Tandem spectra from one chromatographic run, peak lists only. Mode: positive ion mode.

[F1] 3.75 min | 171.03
# +++ > 50 %
97.008	130.008	148.019
# ++ 10–50 %
120.024
# + ≤ 10 %
78.997	102.013

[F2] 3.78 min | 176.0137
# +++ > 50 %
125.003
# ++ 10–50 %
97.008	106.992	158.003	176.014
# + ≤ 10 %
78.997	130.008	148.019	166.029

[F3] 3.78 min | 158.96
# +++ > 50 %
97.008	125.003
# ++ 10–50 %
90.948	106.992	107.995	125.961	126.006	128.951	135.946	146.962	153.956
# + ≤ 10 %
78.997	88.969	107.951

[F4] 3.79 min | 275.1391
# +++ > 50 %
275.139
# ++ 10–50 %
161.133	257.129	258.113
# + ≤ 10 %
148.076	210.951	214.123	215.106	229.066	247.076	247.145	251.914	257.059	257.095

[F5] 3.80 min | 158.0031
# +++ > 50 %
125.002
# ++ 10–50 %
78.997	97.008	106.992
# + ≤ 10 %
148.018	158.003

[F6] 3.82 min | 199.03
# +++ > 50 %
125.003
# ++ 10–50 %
97.008	106.992	158.003	176.014
# + ≤ 10 %
78.997	148.019

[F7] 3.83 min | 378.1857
# +++ > 50 %
281.096
# ++ 10–50 %
263.086	295.148	337.159	355.170	378.188
# + ≤ 10 %
197.040	239.086	253.102	299.106	304.111	319.149

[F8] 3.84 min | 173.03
# +++ > 50 %
122.019	150.014
# ++ 10–50 %
99.003	132.004
# + ≤ 10 %
97.008	149.941	173.030

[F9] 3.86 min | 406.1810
# +++ > 50 %
309.091	383.166
# ++ 10–50 %
225.034	281.097	347.146	365.156	388.142	406.183
# + ≤ 10 %
291.081	327.102	337.160	351.104	360.147	374.217

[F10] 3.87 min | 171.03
# +++ > 50 %
97.008	130.008	148.019
# ++ 10–50 %
120.024
# + ≤ 10 %
78.997	102.013

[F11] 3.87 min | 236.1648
# +++ > 50 %
194.966
# ++ 10–50 %
204.102	236.165
# + ≤ 10 %
100.112	119.086	141.115	166.971	182.154	192.003	199.181	212.980	213.178	218.154	227.176

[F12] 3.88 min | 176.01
# +++ > 50 %
125.003
# ++ 10–50 %
97.008	106.992	158.003	176.014
# + ≤ 10 %
78.997	130.008	148.019	166.029

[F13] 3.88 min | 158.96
# +++ > 50 %
97.008	125.003
# ++ 10–50 %
106.992	107.995	125.961	126.006	128.951	135.945	146.961	153.956
# + ≤ 10 %
78.997	88.969	90.948	107.951

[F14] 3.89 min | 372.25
# +++ > 50 %
210.149
# ++ 10–50 %
100.112	128.071	182.154	227.176	228.160	337.212	354.240	355.224
# + ≤ 10 %
111.044	140.071	209.165	245.186	372.252

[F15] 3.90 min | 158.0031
# +++ > 50 %
125.002
# ++ 10–50 %
78.997	97.008	106.992
# + ≤ 10 %
148.018	158.003

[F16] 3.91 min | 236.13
# +++ > 50 %
194.966	204.102
# ++ 10–50 %
213.178	236.128
# + ≤ 10 %
100.112	114.092	141.115	147.068	166.971	176.107	182.154	192.003	212.980	227.176

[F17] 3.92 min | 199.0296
# +++ > 50 %
125.003
# ++ 10–50 %
97.008	106.992	158.003	176.014
# + ≤ 10 %
78.997	148.019

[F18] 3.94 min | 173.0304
# +++ > 50 %
122.019	150.014
# ++ 10–50 %
99.003	132.004	149.941
# + ≤ 10 %
90.903	97.008	131.930	173.030

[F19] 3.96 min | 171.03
# +++ > 50 %
97.008	130.008	148.019
# ++ 10–50 %
120.024
# + ≤ 10 %
78.997	102.013

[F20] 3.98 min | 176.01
# +++ > 50 %
125.003
# ++ 10–50 %
97.008	106.992	158.003	176.014
# + ≤ 10 %
78.997	130.008	148.019	166.029

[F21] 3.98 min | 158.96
# +++ > 50 %
97.008	125.003
# ++ 10–50 %
106.992	107.995	125.961	126.006	128.951	135.946	146.961	153.956
# + ≤ 10 %
78.997	88.969	90.948	107.951

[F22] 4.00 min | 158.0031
# +++ > 50 %
125.002
# ++ 10–50 %
97.008	106.992
# + ≤ 10 %
78.997	148.018	158.003

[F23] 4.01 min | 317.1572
# +++ > 50 %
317.156
# + ≤ 10 %
81.070	86.096	93.070	105.070	109.065	125.060	147.081	258.092	271.135	285.090	285.125	299.103	299.136

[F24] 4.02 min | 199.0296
# +++ > 50 %
125.003
# ++ 10–50 %
97.008	106.992	158.003	176.014
# + ≤ 10 %
78.997	148.019

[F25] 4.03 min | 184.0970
# +++ > 50 %
124.076	184.097
# ++ 10–50 %
110.060	113.964	138.091	152.071	166.086	166.123
# + ≤ 10 %
114.967	131.974	132.976	139.075	156.102	166.033

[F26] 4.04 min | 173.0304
# +++ > 50 %
122.019	150.014
# ++ 10–50 %
99.003	132.004
# + ≤ 10 %
97.008	149.941	173.030

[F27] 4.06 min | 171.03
# +++ > 50 %
97.008	130.008	148.019
# ++ 10–50 %
120.024
# + ≤ 10 %
78.997	102.013

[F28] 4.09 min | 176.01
# +++ > 50 %
125.003
# ++ 10–50 %
97.008	106.992	158.003	176.014
# + ≤ 10 %
78.997	130.008	148.019	166.029

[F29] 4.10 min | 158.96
# +++ > 50 %
97.008	125.003
# ++ 10–50 %
106.992	107.995	125.961	126.006	128.951	135.946	146.961	153.956
# + ≤ 10 %
78.997	88.969	90.948	107.951

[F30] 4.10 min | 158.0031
# +++ > 50 %
125.002
# ++ 10–50 %
78.997	97.008	106.992
# + ≤ 10 %
148.018

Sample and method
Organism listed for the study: Pseudonitzschia
Instrument: Q-Exactive
Extract: unfiltered
Setting: coastal seawater site
Material: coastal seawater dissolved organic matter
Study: Pseudonitzschia Metabolomes
